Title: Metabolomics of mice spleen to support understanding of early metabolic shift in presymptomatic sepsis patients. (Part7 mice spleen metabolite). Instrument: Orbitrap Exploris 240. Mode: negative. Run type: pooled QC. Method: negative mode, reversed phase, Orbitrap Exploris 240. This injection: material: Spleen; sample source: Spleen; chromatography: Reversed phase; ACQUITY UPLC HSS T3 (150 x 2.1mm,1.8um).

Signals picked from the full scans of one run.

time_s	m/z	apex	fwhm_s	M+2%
80	347.995	9.1e4	3	-
80	316.025	7.1e4	5	-
81	273.910	2.8e5	5	-
81	309.887	2.5e5	3	-
81	274.918	1.6e5	3	-
81	422.107	1.6e5	3	-
81	311.884	1.3e5	3	-
81	377.049	1.1e5	3	-
81	310.895	1.1e5	3	-
81	263.961	8.7e4	3	-
81	284.947	8.0e4	3	-
81	254.986	7.9e4	3	-
81	299.937	7.7e4	3	-
81	384.073	7.4e4	3	-
81	152.996	6.7e4	3	-
81	312.892	6.2e4	3	-
81	264.969	6.1e4	3	-
81	279.945	5.8e4	3	-
81	283.939	5.7e4	4	-
81	269.927	5.7e4	3	-
81	198.088	5.5e4	3	-
81	368.059	5.2e5	3	7
81	262.105	4.9e5	3	-
81	152.002	4.2e5	3	-
82	157.037	3.2e5	3	-
82	274.152	2.8e5	3	-
82	179.928	9.6e4	3	-
82	189.957	8.0e4	3	-
82	217.902	6.1e4	3	-
82	274.859	5.5e4	10	-
83	288.132	2.2e5	3	-
83	126.881	2.1e5	5	-
83	170.871	1.5e5	5	-
83	128.878	1.5e5	4	-
83	270.121	1.4e5	3	-
83	136.910	1.3e5	5	-
83	264.925	1.1e5	3	-
83	172.868	1.1e5	4	-
83	180.900	8.4e4	6	-
83	289.115	7.9e4	3	-
83	349.868	7.8e4	7	-
83	258.927	7.0e4	3	-
83	274.070	6.9e4	3	-
83	262.925	6.8e4	3	-
83	170.833	6.7e4	9	-
83	238.093	6.2e4	3	-
83	341.835	5.4e4	10	-
83	215.160	3.9e5	3	-
83	105.019	3.4e5	3	-
83	155.874	2.8e5	6	-
83	136.863	2.5e5	7	-
83	152.120	2.1e5	3	-
83	157.872	1.8e5	5	-
83	313.953	1.4e5	3	-
83	323.982	1.0e5	3	-
83	187.861	1.0e5	5	-
83	278.984	9.7e4	3	-
83	334.011	9.5e4	3	-
83	256.955	8.8e4	6	-
83	315.950	8.5e4	3	-
83	291.014	8.0e4	2	-
83	314.961	6.0e4	3	-
83	289.013	5.9e4	2	-
84	206.103	2.5e5	3	-
84	146.082	1.7e5	3	-
84	189.858	7.0e4	9	-
85	215.067	2.5e5	3	-
85	339.838	1.5e5	11	-
85	314.992	6.5e4	3	-
86	225.897	2.3e5	8	-
86	135.902	2.0e5	8	-
86	304.870	1.4e5	10	-
86	348.859	1.2e5	8	-
86	227.895	1.1e5	7	-
86	217.866	1.1e5	4	-
86	259.023	1.1e5	4	-
86	131.046	1.1e5	5	-
86	125.873	1.1e5	10	-
86	197.902	6.4e4	8	-
86	263.961	5.6e4	3	-
86	207.837	5.4e4	10	-
86	205.840	5.4e4	10	-
86	343.995	1.6e5	4	-
86	225.055	1.2e5	3	-
87	389.168	3.7e5	3	-
87	283.942	1.4e5	4	-
87	243.062	1.0e5	3	-
87	207.045	9.7e4	3	-
87	356.067	5.4e4	3	-
88	88.040	3.7e5	3	-
88	115.088	1.8e5	3	-
88	333.094	1.6e5	2	-
88	119.035	1.4e5	2	-
88	304.000	1.4e5	4	-
88	248.974	1.4e5	3	-
88	259.003	1.3e5	3	-
88	276.114	9.9e4	3	-
88	285.940	8.8e4	4	-
88	168.030	8.3e4	3	-
88	418.080	6.0e4	3	-
